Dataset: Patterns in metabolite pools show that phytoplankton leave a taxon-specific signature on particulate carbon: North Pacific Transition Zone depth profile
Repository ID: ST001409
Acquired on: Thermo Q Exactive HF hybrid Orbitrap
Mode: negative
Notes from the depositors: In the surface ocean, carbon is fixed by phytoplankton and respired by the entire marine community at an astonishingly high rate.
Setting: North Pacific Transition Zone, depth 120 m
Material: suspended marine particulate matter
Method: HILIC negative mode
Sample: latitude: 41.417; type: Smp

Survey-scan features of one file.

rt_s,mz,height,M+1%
659,514.662,8.1e4,-
659,658.001,8.0e4,-
659,838.506,7.4e4,75
659,276.480,7.0e4,-
659,482.655,6.1e4,-
659,586.664,5.4e4,-
659,486.496,5.4e4,-
659,464.321,4.9e4,-
659,781.011,4.6e4,-
659,447.985,3.6e4,-
659,555.323,3.5e4,-
659,430.318,3.5e4,-
659,94.994,2.5e4,-
659,465.653,2.4e4,-
659,498.991,3.4e5,-
659,383.485,2.7e5,-
659,408.988,2.3e5,-
659,427.654,1.6e5,-
659,551.994,1.3e5,-
659,326.488,1.1e5,-
659,766.671,1.1e5,-
659,801.340,1.0e5,-
659,518.656,9.8e4,-
659,697.997,9.8e4,-
659,677.666,9.5e4,29
659,481.324,9.5e4,-
659,447.319,8.2e4,-
659,802.673,7.8e4,-
659,588.661,7.3e4,-
659,429.652,6.2e4,-
659,643.662,5.7e4,-
659,786.003,5.6e4,156
659,196.973,5.4e4,-
659,408.656,4.8e4,-
659,818.344,4.7e4,-
659,730.503,4.5e4,-
659,768.668,4.4e4,-
659,691.306,4.4e4,-
659,201.967,4.1e4,-
659,799.345,3.9e4,-
659,328.984,3.5e4,-
659,644.327,3.4e4,-
659,143.969,3.3e4,-
659,512.998,3.3e4,-
659,674.338,2.9e4,-
659,70.956,2.7e4,-
659,511.999,2.6e4,-
659,490.990,2.3e4,-
660,357.982,3.4e5,-
660,694.003,2.6e5,-
660,838.673,2.1e5,-
660,840.005,1.9e5,-
660,110.916,1.8e5,-
660,677.001,1.5e5,30
660,783.007,1.3e5,-
660,697.331,1.2e5,-
660,640.999,1.2e5,-
660,730.004,1.0e5,-
660,766.005,9.6e4,-
660,641.665,9.5e4,-
660,840.670,8.5e4,-
660,642.330,8.5e4,-
660,694.336,7.7e4,-
660,841.335,6.9e4,-
660,406.991,6.9e4,-
660,764.008,6.7e4,-
660,821.005,6.5e4,-
660,411.318,4.9e4,-
660,497.993,4.7e4,-
660,638.335,4.1e4,-
660,691.340,3.9e4,-
660,191.056,3.7e4,-
660,749.668,3.3e4,-
660,608.325,2.9e4,-
660,497.328,2.7e4,-
661,407.990,3.1e5,-
661,696.000,2.4e5,-
661,411.984,2.3e5,-
661,302.981,1.5e5,-
661,552.661,1.3e5,-
661,783.672,1.2e5,-
661,553.326,1.1e5,-
661,834.679,7.9e4,135
661,733.998,4.9e4,-
661,821.671,4.8e4,-
661,549.998,4.4e4,-
661,626.658,3.7e4,-
661,128.918,3.3e4,-
661,785.336,3.2e4,-
661,403.945,3.1e4,-
661,70.934,2.6e4,-
661,72.954,2.4e4,-
662,464.987,4.5e5,29
662,199.970,3.3e5,-
662,515.993,3.2e5,44
662,461.992,2.7e5,-
662,489.492,2.5e5,-
662,436.489,2.1e5,-
662,488.493,2.0e5,-
662,435.490,2.0e5,-
